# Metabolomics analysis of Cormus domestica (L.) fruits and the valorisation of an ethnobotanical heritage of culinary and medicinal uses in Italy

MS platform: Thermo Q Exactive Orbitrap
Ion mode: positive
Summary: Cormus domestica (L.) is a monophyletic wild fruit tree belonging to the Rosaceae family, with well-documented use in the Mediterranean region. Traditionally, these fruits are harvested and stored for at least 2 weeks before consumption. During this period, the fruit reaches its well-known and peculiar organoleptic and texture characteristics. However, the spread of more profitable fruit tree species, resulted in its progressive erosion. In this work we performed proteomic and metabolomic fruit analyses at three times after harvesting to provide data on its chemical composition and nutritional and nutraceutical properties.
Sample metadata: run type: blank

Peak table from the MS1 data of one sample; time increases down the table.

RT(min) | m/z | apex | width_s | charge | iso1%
10.85 | 255.2506 | 3.0e5 | 1 | - | -
10.86 | 202.1799 | 2.9e5 | 14 | - | -
10.86 | 466.5341 | 2.2e6 | 2 | 1 | 36
10.86 | 104.1068 | 2.9e5 | 10 | - | -
10.87 | 384.3466 | 3.3e5 | 2 | - | -
10.87 | 255.1199 | 3.5e5 | 36 | - | -
10.87 | 135.9924 | 2.8e5 | 6 | - | -
10.88 | 406.3286 | 1.7e6 | 3 | 1 | 27
10.88 | 377.2115 | 1.2e6 | 5 | - | -
10.88 | 171.0736 | 2.9e5 | 13 | - | -
10.89 | 305.2448 | 1.1e6 | 3 | - | -
10.89 | 155.1061 | 3.6e5 | 7 | - | -
10.89 | 137.0593 | 3.5e5 | 8 | - | -
10.89 | 242.2474 | 3.1e5 | 4 | - | -
10.89 | 255.2508 | 3.1e5 | 3 | - | -
10.89 | 143.0698 | 2.9e5 | 3 | - | -
10.89 | 411.2500 | 8.2e5 | 2 | - | -
10.90 | 349.2709 | 7.0e5 | 5 | - | -
10.90 | 269.1356 | 4.0e5 | 48 | - | -
10.90 | 317.2448 | 3.8e5 | 2 | - | -
10.90 | 171.0624 | 3.5e5 | 47 | - | -
10.90 | 149.0341 | 3.1e5 | 2 | - | -
10.90 | 187.0574 | 2.8e5 | 12 | - | -
10.91 | 408.3079 | 1.9e6 | 2 | 1 | 25
10.91 | 228.1955 | 1.2e6 | 2 | - | -
10.91 | 250.1774 | 6.4e5 | 2 | - | -
10.91 | 149.0229 | 1.5e6 | 8 | - | -
10.91 | 162.9915 | 1.2e6 | 5 | - | -
10.91 | 406.2524 | 1.0e6 | 2 | 1 | 35
10.91 | 465.3546 | 3.5e5 | 4 | - | -
10.91 | 339.2868 | 3.0e5 | 2 | - | -
10.91 | 418.8793 | 3.0e5 | 6 | - | -
10.92 | 191.0312 | 3.9e5 | 36 | - | -
10.92 | 449.3594 | 3.0e5 | 14 | - | -
10.93 | 480.5496 | 4.9e5 | 3 | - | -
10.93 | 193.0831 | 3.8e5 | 27 | - | -
10.93 | 116.9900 | 3.8e5 | 8 | - | -
10.93 | 285.1670 | 3.2e5 | 19 | - | -
10.93 | 306.2764 | 2.3e6 | 2 | 1 | 22
10.93 | 149.0179 | 5.9e5 | 9 | - | -
10.93 | 315.2292 | 5.2e5 | 2 | - | -
10.94 | 295.1514 | 3.6e5 | 7 | - | -
10.94 | 317.1144 | 3.5e5 | 26 | - | -
10.94 | 365.3022 | 3.2e5 | 2 | - | -
10.95 | 167.9878 | 3.3e5 | 31 | - | -
10.95 | 129.9593 | 2.9e5 | 5 | - | -
10.95 | 241.1043 | 2.8e5 | 12 | - | -
10.95 | 249.1570 | 5.1e5 | 39 | - | -
10.95 | 107.0490 | 4.5e5 | 5 | - | -
10.95 | 116.9900 | 4.3e5 | 10 | - | -
10.95 | 297.1671 | 3.1e5 | 12 | - | -
10.96 | 429.2760 | 1.7e6 | 4 | 1 | 25
10.96 | 408.3468 | 1.4e6 | 4 | 1 | 25
10.96 | 436.3781 | 1.3e6 | 4 | 1 | 25
10.96 | 155.1062 | 4.1e5 | 4 | - | -
10.96 | 570.3842 | 3.5e5 | 10 | - | -
10.96 | 279.1946 | 3.0e5 | 3 | - | -
10.96 | 149.0229 | 1.3e6 | 4 | - | -
10.96 | 625.5872 | 1.3e6 | 2 | 1 | 48
10.96 | 327.2204 | 1.3e6 | 2 | - | -
10.96 | 341.2001 | 7.9e5 | 2 | - | -
10.96 | 391.3184 | 3.6e5 | 3 | - | -
10.96 | 420.3465 | 2.9e5 | 2 | - | -
10.96 | 363.2865 | 2.7e5 | 3 | - | -
10.97 | 373.2262 | 5.5e5 | 2 | - | -
10.97 | 116.9814 | 5.2e5 | 26 | - | -
10.97 | 350.3026 | 5.1e5 | 2 | - | -
10.97 | 481.3494 | 3.9e5 | 2 | - | -
10.97 | 437.3230 | 3.2e5 | 2 | - | -
10.97 | 267.1564 | 3.0e5 | 31 | - | -
10.97 | 213.1091 | 4.1e5 | 47 | - | -
10.97 | 132.1017 | 3.0e5 | 31 | - | -
10.97 | 107.0370 | 2.8e5 | 3 | - | -
10.98 | 389.3029 | 2.9e5 | 4 | - | -
10.98 | 415.3088 | 3.6e5 | 3 | - | -
10.98 | 170.9574 | 3.6e5 | 43 | - | -
10.98 | 130.9646 | 2.8e5 | 2 | - | -
10.99 | 306.2764 | 2.5e6 | 2 | 1 | 21
10.99 | 285.2978 | 5.2e5 | 2 | - | -
10.99 | 155.1055 | 3.3e5 | 8 | - | -
10.99 | 137.0595 | 3.1e5 | 2 | - | -
10.99 | 169.0829 | 2.9e5 | 18 | - | -
10.99 | 332.2922 | 5.1e5 | 4 | - | -
10.99 | 157.0468 | 3.7e5 | 32 | - | -
10.99 | 216.9993 | 2.8e5 | 4 | - | -
11.00 | 169.0465 | 3.2e5 | 32 | - | -
11.00 | 278.9700 | 3.1e5 | 31 | - | -
11.00 | 424.3028 | 7.5e5 | 2 | - | -
11.00 | 441.2969 | 4.2e5 | 21 | - | -
11.00 | 737.5536 | 4.1e5 | 13 | - | -
11.01 | 367.2153 | 1.5e6 | 2 | - | -
11.01 | 321.2099 | 9.5e5 | 2 | - | -
11.01 | 338.2315 | 3.0e5 | 4 | - | -
11.02 | 353.2360 | 1.6e6 | 2 | - | -
11.02 | 389.1966 | 7.3e5 | 2 | - | -
11.02 | 327.2268 | 6.3e5 | 2 | - | -
11.02 | 395.2143 | 6.0e5 | 2 | - | -
11.02 | 377.2018 | 4.0e5 | 1 | - | -
11.02 | 691.4172 | 7.5e5 | 2 | - | -
11.02 | 141.0022 | 4.2e5 | 36 | - | -
